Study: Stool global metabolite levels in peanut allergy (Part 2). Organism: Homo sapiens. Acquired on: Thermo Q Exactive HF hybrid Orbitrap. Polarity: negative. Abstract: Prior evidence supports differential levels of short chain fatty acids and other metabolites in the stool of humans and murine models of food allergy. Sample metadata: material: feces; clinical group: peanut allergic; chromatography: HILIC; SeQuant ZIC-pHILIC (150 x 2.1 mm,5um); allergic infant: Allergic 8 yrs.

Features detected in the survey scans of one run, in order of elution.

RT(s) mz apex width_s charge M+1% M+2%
466 190.0715 1.6e5 13 - - -
466 117.0548 1.4e5 24 - - -
466 213.0875 1.3e5 19 - - -
466 451.2553 1.1e5 19 - - -
466 212.0169 1.1e5 15 - - -
466 243.0980 1.1e5 21 - - -
466 180.0660 1.0e5 14 - - -
466 85.0284 9.8e4 44 - - -
466 172.0607 8.6e4 24 - - -
466 116.0706 7.9e4 13 - - -
466 196.0610 7.8e4 25 - - -
466 227.0227 7.5e4 13 - - -
466 242.0229 7.3e4 19 - - -
466 231.0866 6.5e4 16 - - -
466 199.0718 6.3e4 21 - - -
466 140.0474 6.1e4 8 - - -
466 274.1289 6.1e4 13 - - -
466 313.1286 6.0e4 18 - - -
466 273.1089 6.0e4 20 - - -
466 212.1228 5.7e4 11 - - -
466 150.0411 5.5e4 15 - - -
466 177.0761 5.2e4 16 - - -
466 362.0627 5.2e4 8 - - -
467 283.0678 1.3e5 16 - - -
467 361.1400 1.0e5 14 - - -
467 95.0604 9.9e4 16 - - -
467 186.0765 9.6e4 24 - - -
467 189.0764 7.7e4 19 - - -
467 184.0606 6.3e4 36 - - -
467 261.1343 4.2e4 13 - - -
467 205.3453 4.2e4 10 - - -
467 206.7491 4.1e4 11 - - -
469 111.0190 2.0e5 29 - - -
469 131.0704 1.5e5 16 - - -
469 413.0988 1.4e5 14 - - -
469 95.0602 9.8e4 14 - - -
469 230.1140 9.1e4 30 - - -
469 161.0326 8.3e4 11 - - -
469 218.0664 7.3e4 21 - - -
469 192.1073 5.4e4 16 - - -
469 437.1198 4.3e4 10 - - -
469 156.0783 4.2e4 30 - - -
471 159.0655 2.4e5 13 - - -
471 297.1086 1.9e5 22 - - -
471 287.1033 1.1e5 17 - - -
471 115.0755 1.1e5 16 - - -
471 226.1204 1.0e5 14 - - -
471 346.1038 9.9e4 13 - - -
471 221.0563 9.7e4 14 - - -
471 137.0237 8.8e4 7 - - -
471 139.0805 8.4e4 9 - - -
471 171.0655 5.7e4 14 - - -
471 313.1654 5.4e4 13 - - -
471 279.1236 4.6e4 14 - - -
471 398.1087 4.3e4 10 - - -
471 409.2230 4.3e4 19 - - -
471 121.0399 4.2e4 9 - - -
472 228.0273 2.2e5 27 - - -
472 93.0334 2.0e5 38 - - -
472 103.0391 9.6e4 21 - - -
472 313.1404 9.0e4 29 - - -
472 247.0819 8.5e4 39 - - -
472 197.0119 8.0e4 10 - - -
472 241.1076 7.3e4 24 - - -
472 279.1087 7.0e4 10 - - -
472 242.1032 6.0e4 9 - - -
472 123.9011 5.8e4 21 - - -
472 269.1142 5.7e4 19 - - -
472 179.0359 5.1e4 17 - - -
472 143.0341 4.7e4 6 - - -
472 395.1194 4.6e4 11 - - -
472 115.0391 4.5e4 8 - - -
472 137.0789 4.3e4 16 - - -
472 370.1137 4.3e4 11 - - -
472 96.9761 4.1e4 24 - - -
474 205.9934 1.8e5 19 - - -
474 91.0390 1.6e5 25 - - -
474 301.1401 6.4e4 30 - - -
474 212.0556 5.9e4 25 - - -
474 92.0205 5.1e4 35 - - -
474 141.0790 4.7e4 34 - - -
474 327.1561 4.3e4 19 - - -
475 206.0996 2.0e5 17 - - -
475 165.0298 8.1e4 17 - - -
475 147.0290 6.8e4 17 - - -
477 204.0297 2.3e5 16 - - -
477 136.0396 2.0e5 16 - - -
477 269.0664 2.0e5 17 1 16 -
477 409.1250 9.6e4 16 - - -
477 253.0925 8.6e4 21 - - -
477 197.0121 7.2e4 9 - - -
477 179.0375 6.7e4 11 - - -
477 225.1241 5.4e4 16 - - -
477 127.7354 5.0e4 8 - - -
477 113.0234 4.6e4 36 - - -
477 198.1074 4.5e4 9 - - -
477 225.0874 4.1e4 27 - - -
478 199.0970 2.2e5 22 - - -
478 351.0828 1.7e5 12 - - -
478 277.0927 1.3e5 33 - - -
